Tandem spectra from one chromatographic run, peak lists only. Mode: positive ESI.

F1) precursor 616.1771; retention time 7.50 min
m/z:133.020, rel:5 / m/z:175.089, rel:6 / m/z:224.011, rel:6 / m/z:245.036, rel:6 / m/z:282.951, rel:5 / m/z:284.877, rel:5 / m/z:301.140, rel:14 / m/z:319.226, rel:7 / m/z:335.125, rel:10 / m/z:335.217, rel:6 / m/z:336.217, rel:6 / m/z:337.147, rel:6 / m/z:337.263, rel:6 / m/z:341.207, rel:8 / m/z:487.283, rel:5 / m/z:487.318, rel:6 / m/z:488.275, rel:6 / m/z:557.166, rel:17 / m/z:557.238, rel:9 / m/z:558.162, rel:7 / m/z:614.185, rel:11 / m/z:616.176, rel:100

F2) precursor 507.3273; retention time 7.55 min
m/z:97.070, rel:11 / m/z:98.989, rel:8 / m/z:103.042, rel:9 / m/z:121.105, rel:11 / m/z:126.032, rel:8 / m/z:149.136, rel:10 / m/z:155.016, rel:10 / m/z:158.923, rel:9 / m/z:171.067, rel:11 / m/z:172.072, rel:10 / m/z:216.926, rel:8 / m/z:251.131, rel:11 / m/z:265.260, rel:9 / m/z:266.177, rel:9 / m/z:267.167, rel:8 / m/z:269.228, rel:8 / m/z:290.137, rel:9 / m/z:314.160, rel:8 / m/z:323.255, rel:10 / m/z:409.224, rel:10 / m/z:449.365, rel:9 / m/z:507.325, rel:100

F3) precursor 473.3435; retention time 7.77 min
m/z:86.111, rel:9 / m/z:121.020, rel:9 / m/z:144.868, rel:9 / m/z:165.118, rel:13 / m/z:173.133, rel:9 / m/z:175.042, rel:12 / m/z:195.108, rel:8 / m/z:207.115, rel:9 / m/z:216.926, rel:12 / m/z:219.104, rel:16 / m/z:225.112, rel:10 / m/z:227.021, rel:9 / m/z:253.164, rel:10 / m/z:272.132, rel:9 / m/z:307.189, rel:11 / m/z:313.207, rel:9 / m/z:333.235, rel:14 / m/z:349.173, rel:10 / m/z:364.227, rel:12 / m/z:368.217, rel:10 / m/z:429.351, rel:12 / m/z:473.344, rel:100

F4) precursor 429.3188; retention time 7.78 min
m/z:84.056, rel:16 / m/z:107.091, rel:12 / m/z:136.994, rel:12 / m/z:151.992, rel:10 / m/z:176.156, rel:11 / m/z:188.081, rel:16 / m/z:196.861, rel:10 / m/z:200.996, rel:10 / m/z:206.044, rel:13 / m/z:212.163, rel:16 / m/z:276.693, rel:10 / m/z:313.203, rel:10 / m/z:324.324, rel:16 / m/z:325.331, rel:21 / m/z:337.246, rel:12 / m/z:345.243, rel:12 / m/z:379.300, rel:10 / m/z:385.262, rel:11 / m/z:397.254, rel:10 / m/z:401.306, rel:10 / m/z:427.467, rel:14 / m/z:429.319, rel:100

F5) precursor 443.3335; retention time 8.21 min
m/z:81.077, rel:9 / m/z:109.107, rel:9 / m/z:137.066, rel:9 / m/z:167.141, rel:8 / m/z:186.913, rel:6 / m/z:187.033, rel:6 / m/z:195.180, rel:9 / m/z:229.080, rel:7 / m/z:230.925, rel:7 / m/z:231.182, rel:10 / m/z:240.233, rel:7 / m/z:245.098, rel:6 / m/z:252.099, rel:10 / m/z:285.252, rel:11 / m/z:305.133, rel:8 / m/z:346.248, rel:9 / m/z:376.275, rel:7 / m/z:384.166, rel:9 / m/z:386.019, rel:7 / m/z:405.165, rel:10 / m/z:441.319, rel:7 / m/z:443.333, rel:100

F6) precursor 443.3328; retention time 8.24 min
m/z:147.142, rel:9 / m/z:149.138, rel:10 / m/z:164.935, rel:10 / m/z:173.017, rel:11 / m/z:187.054, rel:11 / m/z:187.114, rel:12 / m/z:191.141, rel:9 / m/z:212.151, rel:8 / m/z:216.762, rel:9 / m/z:241.084, rel:9 / m/z:243.097, rel:10 / m/z:245.169, rel:14 / m/z:251.128, rel:8 / m/z:303.150, rel:10 / m/z:308.161, rel:9 / m/z:314.273, rel:9 / m/z:323.191, rel:11 / m/z:355.148, rel:8 / m/z:359.123, rel:10 / m/z:361.163, rel:8 / m/z:418.244, rel:9 / m/z:443.333, rel:100

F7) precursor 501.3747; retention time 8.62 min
m/z:107.092, rel:8 / m/z:143.084, rel:8 / m/z:161.035, rel:8 / m/z:193.080, rel:8 / m/z:209.111, rel:8 / m/z:215.074, rel:7 / m/z:220.852, rel:7 / m/z:224.092, rel:7 / m/z:275.088, rel:8 / m/z:290.863, rel:7 / m/z:343.222, rel:7 / m/z:358.163, rel:7 / m/z:363.248, rel:7 / m/z:365.179, rel:9 / m/z:374.922, rel:7 / m/z:385.281, rel:10 / m/z:400.064, rel:9 / m/z:401.221, rel:8 / m/z:405.465, rel:7 / m/z:499.157, rel:7 / m/z:499.410, rel:9 / m/z:501.373, rel:100

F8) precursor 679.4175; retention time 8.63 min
m/z:184.075, rel:4 / m/z:185.145, rel:5 / m/z:200.129, rel:5 / m/z:208.126, rel:6 / m/z:211.133, rel:5 / m/z:222.118, rel:5 / m/z:227.114, rel:4 / m/z:267.131, rel:8 / m/z:279.268, rel:5 / m/z:287.156, rel:4 / m/z:305.248, rel:4 / m/z:323.180, rel:4 / m/z:333.246, rel:4 / m/z:349.276, rel:4 / m/z:350.270, rel:4 / m/z:357.291, rel:4 / m/z:528.341, rel:5 / m/z:529.303, rel:5 / m/z:537.275, rel:5 / m/z:614.411, rel:4 / m/z:675.426, rel:4 / m/z:679.417, rel:100

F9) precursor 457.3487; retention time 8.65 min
m/z:59.039, rel:9 / m/z:123.124, rel:8 / m/z:124.941, rel:6 / m/z:175.047, rel:5 / m/z:175.065, rel:7 / m/z:198.972, rel:5 / m/z:209.085, rel:6 / m/z:215.996, rel:5 / m/z:255.119, rel:6 / m/z:299.118, rel:9 / m/z:302.175, rel:7 / m/z:315.113, rel:9 / m/z:325.212, rel:5 / m/z:343.226, rel:7 / m/z:359.293, rel:7 / m/z:371.007, rel:8 / m/z:395.255, rel:5 / m/z:399.182, rel:8 / m/z:411.310, rel:6 / m/z:441.312, rel:7 / m/z:455.314, rel:5 / m/z:457.350, rel:100

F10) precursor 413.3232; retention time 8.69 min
m/z:80.952, rel:6 / m/z:95.056, rel:8 / m/z:95.093, rel:11 / m/z:105.033, rel:6 / m/z:136.955, rel:7 / m/z:137.099, rel:7 / m/z:153.055, rel:7 / m/z:159.124, rel:8 / m/z:163.146, rel:6 / m/z:169.017, rel:7 / m/z:177.126, rel:6 / m/z:201.129, rel:6 / m/z:207.178, rel:6 / m/z:223.091, rel:6 / m/z:237.141, rel:6 / m/z:275.200, rel:8 / m/z:327.232, rel:6 / m/z:335.296, rel:6 / m/z:349.225, rel:6 / m/z:365.195, rel:7 / m/z:374.811, rel:7 / m/z:413.323, rel:100

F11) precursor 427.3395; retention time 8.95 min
m/z:109.106, rel:16 / m/z:113.065, rel:22 / m/z:124.092, rel:17 / m/z:124.941, rel:14 / m/z:125.099, rel:19 / m/z:159.014, rel:19 / m/z:163.052, rel:19 / m/z:175.074, rel:23 / m/z:181.087, rel:22 / m/z:253.032, rel:14 / m/z:307.182, rel:15 / m/z:311.294, rel:15 / m/z:324.320, rel:24 / m/z:324.349, rel:26 / m/z:325.341, rel:18 / m/z:337.217, rel:15 / m/z:345.177, rel:15 / m/z:379.188, rel:15 / m/z:383.283, rel:17 / m/z:389.182, rel:17 / m/z:425.291, rel:15 / m/z:427.337, rel:100

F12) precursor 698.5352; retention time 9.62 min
m/z:87.047, rel:13 / m/z:115.079, rel:10 / m/z:184.079, rel:13 / m/z:203.013, rel:10 / m/z:240.061, rel:10 / m/z:253.135, rel:11 / m/z:292.169, rel:12 / m/z:307.115, rel:12 / m/z:307.230, rel:12 / m/z:311.295, rel:100 / m/z:312.296, rel:31 / m/z:313.305, rel:13 / m/z:364.266, rel:13 / m/z:398.161, rel:10 / m/z:416.227, rel:13 / m/z:420.304, rel:10 / m/z:524.474, rel:10 / m/z:537.394, rel:13 / m/z:537.514, rel:10 / m/z:579.127, rel:11 / m/z:604.425, rel:10 / m/z:692.220, rel:11

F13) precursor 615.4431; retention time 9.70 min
m/z:101.072, rel:16 / m/z:132.107, rel:11 / m/z:165.094, rel:11 / m/z:175.805, rel:18 / m/z:200.126, rel:12 / m/z:223.204, rel:13 / m/z:240.952, rel:12 / m/z:260.946, rel:11 / m/z:275.164, rel:13 / m/z:279.198, rel:11 / m/z:307.153, rel:14 / m/z:307.220, rel:14 / m/z:319.226, rel:14 / m/z:349.207, rel:11 / m/z:361.327, rel:21 / m/z:375.311, rel:11 / m/z:477.320, rel:13 / m/z:477.368, rel:13 / m/z:495.319, rel:14 / m/z:495.394, rel:12 / m/z:521.792, rel:11 / m/z:615.444, rel:100

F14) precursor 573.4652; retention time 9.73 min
m/z:89.065, rel:25 / m/z:107.074, rel:15 / m/z:109.108, rel:15 / m/z:112.126, rel:14 / m/z:113.063, rel:17 / m/z:121.119, rel:14 / m/z:144.077, rel:21 / m/z:144.149, rel:13 / m/z:167.985, rel:16 / m/z:187.049, rel:14 / m/z:197.084, rel:18 / m/z:203.847, rel:15 / m/z:238.944, rel:15 / m/z:252.150, rel:15 / m/z:283.115, rel:15 / m/z:319.127, rel:13 / m/z:335.261, rel:16 / m/z:400.283, rel:14 / m/z:407.273, rel:17 / m/z:463.341, rel:15 / m/z:515.870, rel:15 / m/z:571.415, rel:100

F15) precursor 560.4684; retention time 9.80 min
m/z:147.089, rel:34 / m/z:175.963, rel:33 / m/z:179.102, rel:30 / m/z:181.129, rel:36 / m/z:191.138, rel:32 / m/z:199.104, rel:38 / m/z:203.078, rel:31 / m/z:219.104, rel:30 / m/z:236.130, rel:71 / m/z:255.144, rel:30 / m/z:274.113, rel:30 / m/z:277.179, rel:31 / m/z:279.155, rel:32 / m/z:303.164, rel:31 / m/z:305.175, rel:37 / m/z:329.162, rel:29 / m/z:388.244, rel:45 / m/z:446.248, rel:30 / m/z:448.266, rel:70 / m/z:495.159, rel:31 / m/z:516.325, rel:30 / m/z:558.376, rel:100

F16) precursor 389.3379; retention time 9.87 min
m/z:105.074, rel:9 / m/z:133.031, rel:9 / m/z:135.084, rel:10 / m/z:149.027, rel:100 / m/z:150.038, rel:16 / m/z:157.077, rel:12 / m/z:162.066, rel:15 / m/z:163.110, rel:10 / m/z:171.117, rel:10 / m/z:180.152, rel:12 / m/z:202.127, rel:11 / m/z:207.241, rel:12 / m/z:230.186, rel:10 / m/z:255.129, rel:14 / m/z:256.181, rel:10 / m/z:275.088, rel:12 / m/z:291.137, rel:10 / m/z:297.360, rel:11 / m/z:345.273, rel:13 / m/z:349.199, rel:9 / m/z:387.268, rel:10 / m/z:389.335, rel:18

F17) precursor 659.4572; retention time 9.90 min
m/z:123.084, rel:14 / m/z:189.112, rel:13 / m/z:237.113, rel:16 / m/z:265.142, rel:12 / m/z:267.124, rel:19 / m/z:267.170, rel:16 / m/z:269.129, rel:13 / m/z:301.132, rel:12 / m/z:319.226, rel:12 / m/z:334.149, rel:13 / m/z:353.204, rel:17 / m/z:389.349, rel:12 / m/z:413.271, rel:30 / m/z:457.266, rel:13 / m/z:466.357, rel:16 / m/z:467.340, rel:13 / m/z:481.812, rel:12 / m/z:509.468, rel:13 / m/z:597.893, rel:13 / m/z:599.438, rel:25 / m/z:657.512, rel:13 / m/z:659.458, rel:100

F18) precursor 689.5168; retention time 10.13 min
m/z:47.904, rel:15 / m/z:59.051, rel:14 / m/z:132.990, rel:14 / m/z:133.091, rel:17 / m/z:164.931, rel:14 / m/z:168.122, rel:14 / m/z:177.131, rel:16 / m/z:179.035, rel:15 / m/z:184.078, rel:37 / m/z:194.126, rel:13 / m/z:271.981, rel:14 / m/z:277.143, rel:14 / m/z:279.162, rel:15 / m/z:284.199, rel:20 / m/z:288.826, rel:14 / m/z:296.244, rel:14 / m/z:320.268, rel:16 / m/z:343.130, rel:14 / m/z:630.964, rel:13 / m/z:632.438, rel:14 / m/z:687.507, rel:14 / m/z:689.516, rel:100

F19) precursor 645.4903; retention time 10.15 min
m/z:111.120, rel:10 / m/z:121.099, rel:9 / m/z:124.103, rel:11 / m/z:134.093, rel:11 / m/z:160.096, rel:10 / m/z:232.990, rel:9 / m/z:343.219, rel:10 / m/z:344.144, rel:11 / m/z:345.247, rel:10 / m/z:348.264, rel:10 / m/z:348.847, rel:10 / m/z:363.295, rel:10 / m/z:385.230, rel:16 / m/z:417.331, rel:10 / m/z:441.297, rel:19 / m/z:482.320, rel:10 / m/z:588.392, rel:9 / m/z:603.464, rel:11 / m/z:642.536, rel:11 / m/z:643.347, rel:12 / m/z:643.499, rel:11 / m/z:645.492, rel:100

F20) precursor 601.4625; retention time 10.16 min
m/z:87.049, rel:11 / m/z:166.101, rel:11 / m/z:191.094, rel:10 / m/z:201.868, rel:10 / m/z:205.089, rel:10 / m/z:227.126, rel:10 / m/z:235.150, rel:10 / m/z:293.159, rel:13 / m/z:295.150, rel:10 / m/z:301.136, rel:11 / m/z:301.167, rel:11 / m/z:305.252, rel:12 / m/z:313.123, rel:10 / m/z:315.159, rel:12 / m/z:339.187, rel:12 / m/z:349.233, rel:10 / m/z:428.335, rel:9 / m/z:431.281, rel:14 / m/z:442.875, rel:11 / m/z:466.345, rel:10 / m/z:599.549, rel:14 / m/z:601.466, rel:100

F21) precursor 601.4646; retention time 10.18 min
m/z:63.989, rel:8 / m/z:135.087, rel:8 / m/z:138.065, rel:7 / m/z:147.123, rel:9 / m/z:190.068, rel:11 / m/z:196.098, rel:8 / m/z:203.101, rel:7 / m/z:212.983, rel:8 / m/z:213.114, rel:7 / m/z:220.841, rel:8 / m/z:229.105, rel:8 / m/z:249.076, rel:7 / m/z:267.123, rel:7 / m/z:273.003, rel:7 / m/z:273.062, rel:9 / m/z:305.186, rel:7 / m/z:331.243, rel:8 / m/z:333.250, rel:11 / m/z:377.190, rel:7 / m/z:437.230, rel:7 / m/z:543.399, rel:8 / m/z:601.466, rel:100

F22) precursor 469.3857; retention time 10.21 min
m/z:103.044, rel:9 / m/z:110.108, rel:10 / m/z:119.093, rel:9 / m/z:149.007, rel:11 / m/z:151.150, rel:11 / m/z:161.136, rel:11 / m/z:175.081, rel:9 / m/z:180.069, rel:10 / m/z:183.125, rel:9 / m/z:186.194, rel:10 / m/z:233.181, rel:9 / m/z:254.238, rel:10 / m/z:255.262, rel:10 / m/z:256.155, rel:9 / m/z:265.108, rel:11 / m/z:328.102, rel:11 / m/z:333.253, rel:9 / m/z:338.155, rel:9 / m/z:399.194, rel:9 / m/z:399.368, rel:10 / m/z:467.320, rel:10 / m/z:469.385, rel:100

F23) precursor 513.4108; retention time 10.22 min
m/z:130.165, rel:2 / m/z:139.075, rel:2 / m/z:146.114, rel:2 / m/z:184.983, rel:3 / m/z:190.905, rel:2 / m/z:198.092, rel:3 / m/z:203.194, rel:2 / m/z:229.799, rel:2 / m/z:256.309, rel:3 / m/z:257.263, rel:2 / m/z:277.109, rel:2 / m/z:285.050, rel:2 / m/z:309.159, rel:2 / m/z:318.807, rel:2 / m/z:345.095, rel:2 / m/z:373.898, rel:2 / m/z:399.196, rel:2 / m/z:440.897, rel:3 / m/z:443.321, rel:2 / m/z:452.399, rel:2 / m/z:464.367, rel:3 / m/z:513.411, rel:100

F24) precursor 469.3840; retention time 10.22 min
m/z:68.072, rel:5 / m/z:83.094, rel:8 / m/z:95.098, rel:5 / m/z:107.092, rel:6 / m/z:109.103, rel:6 / m/z:135.084, rel:5 / m/z:162.996, rel:5 / m/z:164.920, rel:6 / m/z:176.066, rel:5 / m/z:212.229, rel:6 / m/z:253.104, rel:5 / m/z:255.805, rel:6 / m/z:298.131, rel:5 / m/z:301.052, rel:5 / m/z:301.076, rel:5 / m/z:303.153, rel:6 / m/z:327.184, rel:5 / m/z:340.116, rel:5 / m/z:351.267, rel:5 / m/z:353.162, rel:6 / m/z:429.333, rel:5 / m/z:469.382, rel:100

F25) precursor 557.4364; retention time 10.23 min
m/z:81.084, rel:8 / m/z:115.970, rel:8 / m/z:124.089, rel:8 / m/z:140.070, rel:9 / m/z:146.988, rel:9 / m/z:150.067, rel:8 / m/z:165.925, rel:7 / m/z:176.974, rel:7 / m/z:210.083, rel:7 / m/z:225.060, rel:8 / m/z:231.112, rel:8 / m/z:241.071, rel:9 / m/z:274.139, rel:7 / m/z:311.139, rel:9 / m/z:311.190, rel:9 / m/z:317.204, rel:7 / m/z:318.253, rel:10 / m/z:371.167, rel:9 / m/z:417.980, rel:8 / m/z:432.225, rel:9 / m/z:555.363, rel:7 / m/z:557.438, rel:100

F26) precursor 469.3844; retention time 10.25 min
m/z:93.076, rel:2 / m/z:95.091, rel:2 / m/z:137.096, rel:2 / m/z:149.099, rel:2 / m/z:243.041, rel:2 / m/z:247.202, rel:2 / m/z:258.738, rel:2 / m/z:270.246, rel:2 / m/z:277.178, rel:2 / m/z:314.167, rel:2 / m/z:319.268, rel:2 / m/z:328.894, rel:2 / m/z:341.169, rel:2 / m/z:341.206, rel:2 / m/z:364.108, rel:2 / m/z:367.198, rel:2 / m/z:373.199, rel:2 / m/z:403.313, rel:2 / m/z:435.322, rel:2 / m/z:463.317, rel:2 / m/z:467.285, rel:2 / m/z:469.384, rel:100

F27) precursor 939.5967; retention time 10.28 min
m/z:219.181, rel:9 / m/z:221.186, rel:11 / m/z:224.018, rel:10 / m/z:346.201, rel:11 / m/z:410.239, rel:9 / m/z:462.750, rel:9 / m/z:471.255, rel:9 / m/z:527.323, rel:11 / m/z:528.304, rel:20 / m/z:571.503, rel:9 / m/z:581.240, rel:12 / m/z:582.253, rel:12 / m/z:585.372, rel:12 / m/z:620.294, rel:9 / m/z:637.330, rel:10 / m/z:694.369, rel:15 / m/z:695.368, rel:12 / m/z:749.410, rel:13 / m/z:750.434, rel:9 / m/z:751.449, rel:11 / m/z:752.433, rel:11 / m/z:939.597, rel:100

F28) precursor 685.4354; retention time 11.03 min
m/z:81.076, rel:11 / m/z:131.137, rel:14 / m/z:182.046, rel:13 / m/z:206.086, rel:13 / m/z:215.071, rel:12 / m/z:314.164, rel:12 / m/z:319.211, rel:11 / m/z:323.256, rel:11 / m/z:343.889, rel:11 / m/z:346.204, rel:11 / m/z:371.158, rel:17 / m/z:394.257, rel:12 / m/z:405.209, rel:12 / m/z:417.233, rel:14 / m/z:454.238, rel:13 / m/z:455.128, rel:13 / m/z:552.340, rel:12 / m/z:559.459, rel:12 / m/z:608.376, rel:12 / m/z:683.203, rel:13 / m/z:683.438, rel:15 / m/z:685.431, rel:100

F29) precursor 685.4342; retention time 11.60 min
m/z:124.090, rel:13 / m/z:177.112, rel:20 / m/z:181.952, rel:12 / m/z:184.894, rel:11 / m/z:189.055, rel:14 / m/z:209.082, rel:16 / m/z:216.923, rel:13 / m/z:251.018, rel:12 / m/z:267.086, rel:15 / m/z:279.006, rel:12 / m/z:286.910, rel:13 / m/z:297.079, rel:12 / m/z:297.223, rel:14 / m/z:357.152, rel:12 / m/z:359.146, rel:11 / m/z:383.940, rel:11 / m/z:413.147, rel:12 / m/z:431.091, rel:13 / m/z:511.405, rel:19 / m/z:621.458, rel:12 / m/z:683.429, rel:13 / m/z:685.435, rel:100

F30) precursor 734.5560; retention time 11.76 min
m/z:106.952, rel:11 / m/z:108.133, rel:13 / m/z:132.899, rel:12 / m/z:158.964, rel:11 / m/z:184.074, rel:100 / m/z:185.082, rel:33 / m/z:186.077, rel:11 / m/z:196.182, rel:13 / m/z:204.160, rel:16 / m/z:206.898, rel:14 / m/z:210.205, rel:16 / m/z:265.138, rel:16 / m/z:287.119, rel:13 / m/z:303.147, rel:12 / m/z:306.124, rel:12 / m/z:329.191, rel:12 / m/z:342.762, rel:11 / m/z:387.051, rel:12 / m/z:429.139, rel:16 / m/z:615.554, rel:13 / m/z:697.596, rel:16 / m/z:734.556, rel:13

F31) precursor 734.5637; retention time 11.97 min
m/z:157.124, rel:9 / m/z:175.126, rel:8 / m/z:184.076, rel:100 / m/z:185.079, rel:13 / m/z:216.177, rel:9 / m/z:223.165, rel:10 / m/z:230.985, rel:9 / m/z:254.900, rel:10 / m/z:255.945, rel:8 / m/z:265.163, rel:10 / m/z:357.243, rel:8 / m/z:373.230, rel:11 / m/z:403.102, rel:12 / m/z:433.210, rel:9 / m/z:443.104, rel:8 / m/z:466.112, rel:9 / m/z:537.347, rel:9 / m/z:539.460, rel:8 / m/z:589.451, rel:8 / m/z:597.305, rel:9 / m/z:605.651, rel:8 / m/z:734.563, rel:9

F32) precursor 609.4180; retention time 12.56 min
m/z:115.082, rel:14 / m/z:192.149, rel:14 / m/z:213.010, rel:15 / m/z:225.107, rel:14 / m/z:231.099, rel:12 / m/z:245.121, rel:12 / m/z:279.156, rel:13 / m/z:282.319, rel:39 / m/z:283.318, rel:13 / m/z:295.035, rel:15 / m/z:303.896, rel:13 / m/z:357.160, rel:15 / m/z:359.137, rel:16 / m/z:360.185, rel:13 / m/z:372.239, rel:13 / m/z:407.150, rel:12 / m/z:454.503, rel:13 / m/z:483.532, rel:14 / m/z:573.528, rel:13 / m/z:606.481, rel:16 / m/z:607.247, rel:13 / m/z:609.418, rel:100

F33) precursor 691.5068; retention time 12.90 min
m/z:163.001, rel:18 / m/z:186.891, rel:16 / m/z:249.147, rel:16 / m/z:253.138, rel:15 / m/z:261.077, rel:16 / m/z:284.155, rel:21 / m/z:327.234, rel:18 / m/z:332.146, rel:18 / m/z:362.214, rel:17 / m/z:370.879, rel:17 / m/z:371.147, rel:16 / m/z:371.231, rel:21 / m/z:391.347, rel:15 / m/z:422.241, rel:20 / m/z:427.169, rel:15 / m/z:459.100, rel:16 / m/z:544.383, rel:16 / m/z:605.518, rel:16 / m/z:688.517, rel:17 / m/z:689.444, rel:27 / m/z:689.516, rel:27 / m/z:691.499, rel:100

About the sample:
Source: Mus musculus
Acquired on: maXis
Study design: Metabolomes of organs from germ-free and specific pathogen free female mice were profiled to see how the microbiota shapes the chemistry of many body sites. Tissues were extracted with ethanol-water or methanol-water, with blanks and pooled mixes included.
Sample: health: healthy; method: extraction ethanol-water (9:1); C18 positive ESI; sex: female; genotype: specific pathogen free; extract: ethanol-water (9:1)
Project: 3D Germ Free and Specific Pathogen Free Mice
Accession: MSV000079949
